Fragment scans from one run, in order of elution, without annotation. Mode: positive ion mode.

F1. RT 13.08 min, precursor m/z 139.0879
82.024 17
98.072 12
110.077 29
111.053 16
115.964 13
116.026 17
116.971 58
126.971 21
139.089 100

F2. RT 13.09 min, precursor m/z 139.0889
94.066 50
95.087 41
107.046 70
115.959 43
116.973 100
117.979 46
118.968 72

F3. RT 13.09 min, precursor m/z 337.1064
158.023 9
168.117 7
185.943 10
190.912 10
194.072 8
279.236 8
291.166 11
292.242 6
294.167 10
321.322 7
337.104 100

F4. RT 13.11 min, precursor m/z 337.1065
128.113 2
158.085 3
198.101 5
231.208 5
234.157 6
241.120 6
249.029 5
296.158 5
296.197 4
305.213 8
335.189 4
335.217 4
335.262 10
337.106 100

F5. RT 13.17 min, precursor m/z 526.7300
153.015 10
185.886 14
187.948 16
190.902 100
191.908 47
192.106 10
192.890 10
204.072 15
208.908 29
209.906 12
222.906 11
222.985 12
286.988 10
294.940 13
335.178 18
357.040 11
358.148 11
361.895 9
401.255 12
410.764 16
418.971 11
438.865 15
444.842 12
486.829 10
487.991 9
489.775 12
509.401 11
524.845 14

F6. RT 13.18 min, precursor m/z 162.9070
107.085 52
116.972 58
117.960 25
117.979 51
119.976 55
120.082 13
122.091 25
135.002 26
135.045 20
136.986 26
143.956 30
146.092 25
147.942 21
148.090 45
162.905 100

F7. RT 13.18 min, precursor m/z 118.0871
75.055 7
76.932 8
100.113 8
101.909 4
112.952 4
118.086 100

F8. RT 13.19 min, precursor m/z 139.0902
98.057 16
98.074 23
111.091 26
116.970 23
117.982 19
123.082 22
139.090 100

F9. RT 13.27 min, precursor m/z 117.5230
94.941 43
98.954 29
113.947 100

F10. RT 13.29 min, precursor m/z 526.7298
80.948 12
82.938 6
90.976 6
107.966 6
133.979 9
152.977 5
158.964 8
165.095 5
166.055 10
190.902 100
191.903 9
206.868 6
208.921 19
223.053 5
226.957 4
243.175 8
252.878 7
275.021 5
290.829 4
298.234 6
337.109 8
344.819 5
382.972 6
390.241 6
461.734 5
466.963 4
496.558 5
524.568 5

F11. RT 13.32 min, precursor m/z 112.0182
83.997 5
84.055 4
88.004 37
89.005 19
97.009 100
97.057 7
97.080 2
97.118 7
98.007 28
98.116 2
99.005 5
102.958 4
106.015 73
107.014 30
109.019 42
110.017 15
112.016 4

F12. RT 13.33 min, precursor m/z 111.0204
75.938 9
78.999 7
88.004 48
88.995 8
97.009 100
98.008 47
100.011 16
101.015 12
104.039 4
106.016 55
108.973 6
109.019 28
111.017 11

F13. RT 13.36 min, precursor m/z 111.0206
78.998 10
83.995 7
87.983 10
88.002 17
89.001 8
97.010 100
98.007 21
98.111 9
100.014 37
101.011 21
106.015 75
108.870 5
109.015 18
111.021 35

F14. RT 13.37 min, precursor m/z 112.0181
88.005 23
89.002 22
90.000 5
92.007 4
97.010 100
98.008 26
99.866 2
100.015 5
103.121 5
106.017 56
107.016 16
107.960 3
109.018 30
110.019 7
112.020 6

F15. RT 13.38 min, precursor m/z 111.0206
78.998 8
87.006 9
87.972 3
88.005 66
89.002 13
95.012 7
97.009 100
98.009 35
98.950 6
101.013 6
106.015 55
107.010 20
109.020 32
111.019 22

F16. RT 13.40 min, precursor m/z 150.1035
80.947 9
85.887 15
124.090 13
134.072 19
135.089 9
150.100 100

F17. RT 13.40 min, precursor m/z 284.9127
80.949 37
113.131 9
118.970 9
170.067 9
199.894 10
210.888 13
216.925 27
219.075 12
220.849 10
220.875 11
223.882 11
228.894 19
233.899 31
238.886 20
243.904 10
244.887 12
253.911 11
256.158 9
256.894 9
259.898 15
261.896 100
263.885 18
277.914 9
279.906 37
280.907 20
281.902 15
283.133 17
283.280 9

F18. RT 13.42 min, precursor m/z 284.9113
80.946 34
90.977 15
123.080 14
192.872 12
193.875 12
210.883 26
215.878 13
216.919 18
218.918 11
220.870 13
223.855 11
223.901 10
226.126 10
229.892 13
233.896 28
236.196 13
238.884 21
243.890 14
251.911 26
256.882 26
260.147 11
261.897 76
262.893 20
277.913 11
279.903 100
283.141 14
283.171 13
283.274 11

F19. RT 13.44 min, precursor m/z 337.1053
109.101 5
111.077 4
114.981 5
131.031 8
175.145 6
188.911 8
200.954 6
203.866 7
208.906 6
211.028 8
251.004 3
256.070 6
266.107 3
269.000 6
274.989 5
292.128 3
293.081 5
293.985 12
307.126 6
308.891 7
335.192 5
335.309 5
337.108 100

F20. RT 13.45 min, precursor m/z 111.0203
88.004 16
88.994 4
93.044 3
97.009 100
98.007 12
99.976 3
106.015 55
107.013 5
109.020 22
111.023 11

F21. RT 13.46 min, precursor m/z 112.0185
86.052 3
88.002 28
89.003 19
97.009 100
98.008 28
99.007 10
99.942 4
100.013 10
102.085 2
102.956 5
106.014 40
107.012 17
109.021 12
110.022 6

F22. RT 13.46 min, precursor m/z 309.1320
80.947 34
90.974 28
132.051 13
138.055 12
140.902 10
159.081 15
174.030 11
230.874 9
240.895 10
240.972 16
247.068 11
254.127 11
256.849 6
257.907 7
262.883 5
268.143 8
307.172 15
307.195 11
307.219 10
309.130 100

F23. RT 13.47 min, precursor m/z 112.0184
88.004 39
88.999 15
89.040 7
89.067 5
89.104 7
90.029 6
97.010 100
97.906 5
98.008 28
100.012 10
102.955 5
106.014 71
106.974 6
106.995 5
107.010 12
108.055 4
109.018 27
110.015 26
112.021 6

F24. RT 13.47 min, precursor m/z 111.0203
78.998 14
83.059 10
88.003 72
89.000 13
97.008 100
98.008 14
99.120 8
100.013 44
102.123 18
105.993 18
106.014 69
107.014 54
109.020 27

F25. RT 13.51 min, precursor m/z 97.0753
81.051 5
97.076 100

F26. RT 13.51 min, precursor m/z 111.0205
79.000 7
81.112 10
82.929 5
88.003 47
97.010 100
98.007 20
101.009 8
105.971 5
106.015 51
107.014 8
108.908 6
109.018 29
109.082 6
111.020 32

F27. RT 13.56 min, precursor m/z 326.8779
90.977 100
116.971 32
158.963 78
171.016 12
186.218 14
203.882 14
208.975 12
210.889 19
211.082 12
217.905 12
220.897 14
228.895 26
233.898 15
236.966 13
238.882 21
241.055 15
252.928 20
261.893 44
263.898 15
269.079 13
271.111 17
278.983 15
279.908 60
284.249 12
285.914 16
294.110 14
295.065 14
325.241 12

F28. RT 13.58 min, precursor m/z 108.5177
105.853 100

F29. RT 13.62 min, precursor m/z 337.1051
82.932 45
82.946 35
90.978 65
97.104 51
107.008 27
138.051 37
157.985 59
172.104 39
198.867 51
220.867 39
239.136 57
254.002 51
277.177 29
277.244 41
296.146 45
320.057 37
320.261 41
335.128 47
335.188 100

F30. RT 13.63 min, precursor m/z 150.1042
80.948 22
82.950 9
97.953 8
110.081 10
121.955 5
122.959 12
123.090 9
124.085 13
125.088 12
134.077 8
150.102 100

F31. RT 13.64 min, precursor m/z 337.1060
80.946 12
82.946 10
117.966 5
143.078 9
150.042 9
158.967 9
190.904 19
200.078 9
268.981 8
269.080 9
279.092 7
279.120 7
334.395 7
335.158 5
337.106 100

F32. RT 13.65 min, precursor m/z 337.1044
99.116 11
112.089 10
158.963 8
163.905 8
167.075 13
185.142 11
190.897 5
238.896 7
239.129 7
273.142 5
280.186 6
302.132 10
310.354 7
321.118 10
331.899 6
335.120 5
335.182 9
337.105 100

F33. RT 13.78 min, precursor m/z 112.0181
78.999 7
82.053 4
88.006 44
89.006 4
92.946 4
94.001 5
94.913 5
96.911 6
97.010 100
98.006 18
98.027 7
100.018 5
106.015 27
107.014 18
108.998 5
109.022 10

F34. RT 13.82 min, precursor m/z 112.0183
84.065 7
88.004 49
89.001 6
90.003 7
97.009 100
98.008 47
105.991 8
106.015 59
107.013 23
109.021 25
110.013 7
112.018 5

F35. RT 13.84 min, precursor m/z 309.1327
80.951 7
90.980 19
111.116 4
138.902 4
140.905 14
156.062 5
172.976 8
175.026 6
190.905 9
223.090 9
225.061 6
240.911 9
252.079 7
267.013 5
267.109 10
295.026 6
307.106 4
309.134 100

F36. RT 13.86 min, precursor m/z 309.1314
80.946 8
90.976 5
109.100 8
140.909 7
151.850 6
160.913 8
167.013 5
174.938 10
189.072 5
199.847 16
201.108 9
207.062 11
238.115 9
240.907 12
266.936 7
268.277 8
269.136 7
282.147 5
306.821 6
307.150 9
307.185 8
307.278 10
309.132 100

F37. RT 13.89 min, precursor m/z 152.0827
82.945 50
110.068 72
111.091 39
123.094 16
125.057 18
133.076 22
133.933 19
134.078 29
135.055 24
135.089 15
136.088 21
152.085 100

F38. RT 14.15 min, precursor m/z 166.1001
83.064 15
123.088 10
124.086 35
125.091 8
130.972 6
137.060 7
137.113 14
148.089 24
150.076 15
162.011 9
166.100 100

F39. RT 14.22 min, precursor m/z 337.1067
82.943 10
138.092 9
158.973 9
184.891 7
188.912 9
201.178 5
203.021 14
226.955 8
252.991 8
268.958 10
271.154 13
285.115 9
287.828 8
294.204 9
322.795 9
324.247 10
335.107 7
337.104 100

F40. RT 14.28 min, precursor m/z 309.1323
80.946 6
82.944 8
83.084 9
90.976 13
140.068 7
145.095 7
172.093 8
172.980 4
184.883 6
221.040 6
240.929 10
243.939 8
249.116 5
252.879 7
258.913 8
262.893 4
265.134 6
270.317 8
309.129 100

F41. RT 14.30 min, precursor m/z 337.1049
98.987 13
107.968 14
135.005 10
158.966 32
163.913 7
166.118 10
167.036 8
204.880 12
204.953 8
226.882 7
226.950 11
239.133 13
252.870 10
268.963 7
293.139 9
308.891 9
313.984 7
323.113 8
329.963 5
334.964 11
335.030 8
335.115 9
335.226 12
337.106 100

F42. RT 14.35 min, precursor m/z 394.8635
80.948 8
90.975 37
91.976 17
123.942 8
158.964 56
171.066 8
186.951 13
190.904 8
194.086 15
200.979 9
212.046 10
213.011 8
226.884 10
226.952 100
228.032 12
242.026 12
274.917 8
298.827 10
308.106 8
322.864 11
329.035 9
333.045 9
355.193 9
364.844 8
373.207 10
392.327 10
393.191 10
393.221 27

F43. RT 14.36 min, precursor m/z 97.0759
97.076 100
97.114 12

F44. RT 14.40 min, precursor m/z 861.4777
198.966 3
210.964 2
212.973 1
231.072 1
268.973 1
270.980 5
301.211 2
322.945 1
323.201 4
324.196 2
329.031 9
388.471 2
482.325 2
504.313 2
583.161 2
583.259 11
584.208 2
584.263 5
605.240 19
606.238 4
607.245 2
609.264 3
675.731 2
707.997 1
773.395 2
848.157 2
859.409 2
861.478 100

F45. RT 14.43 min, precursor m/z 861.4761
106.968 1
158.067 1
165.988 1
198.963 2
232.006 2
236.002 1
242.919 1
270.986 3
288.994 3
294.942 2
301.220 4
323.198 3
329.031 8
330.036 2
352.898 1
539.813 1
578.904 1
583.256 20
584.241 6
585.268 2
605.236 19
606.253 2
607.234 1
609.266 3
639.507 2
724.538 1
778.340 1
861.479 100

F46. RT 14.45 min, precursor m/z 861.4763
168.956 1
182.970 1
198.968 2
218.923 1
270.988 7
284.812 1
286.979 1
289.000 1
301.206 2
323.193 3
329.031 11
330.033 1
345.018 2
352.807 1
466.757 1
481.313 1
503.303 1
546.096 1
583.255 20
584.252 5
585.228 1
585.261 2
605.237 20
606.236 4
607.230 3
609.254 1
829.261 1
861.476 100

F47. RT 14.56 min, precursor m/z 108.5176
95.031 42
98.012 100
101.011 50

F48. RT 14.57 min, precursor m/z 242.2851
85.097 5
90.976 5
114.954 2
128.067 4
134.965 3
140.002 2
142.159 3
155.975 3
159.984 3
169.977 3
173.992 2
185.049 2
186.065 3
189.054 3
190.061 2
198.227 3
198.874 2
201.976 2
210.880 2
213.055 2
213.751 3
215.078 2
218.911 2
219.917 3
221.908 2
225.909 4
232.933 3
242.287 100

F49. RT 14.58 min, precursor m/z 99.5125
78.999 5
87.004 4
88.004 40
89.002 7
92.948 2
96.013 5
97.010 100
98.008 25

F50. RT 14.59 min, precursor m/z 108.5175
78.001 7
85.993 4
86.009 6
87.005 69
88.005 3
96.010 63
97.011 6
97.947 5
98.013 100
98.082 3
98.972 3
104.017 3
106.014 3
106.053 3

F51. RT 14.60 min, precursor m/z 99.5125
78.999 6
87.004 17
88.004 35
88.984 2
89.003 7
96.010 12
97.010 100
98.006 12

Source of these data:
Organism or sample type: Citrus sinensis
Instrument: maXis 4G
Preparation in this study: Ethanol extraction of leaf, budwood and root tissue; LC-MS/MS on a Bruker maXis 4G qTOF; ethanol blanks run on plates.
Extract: ethanol
Strain: Parson Brown scion
Material: Leaf
Health: Survivor
Disease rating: 2.5
Genotype: rootstock Sour Orange
Setting: orchard grove
Title: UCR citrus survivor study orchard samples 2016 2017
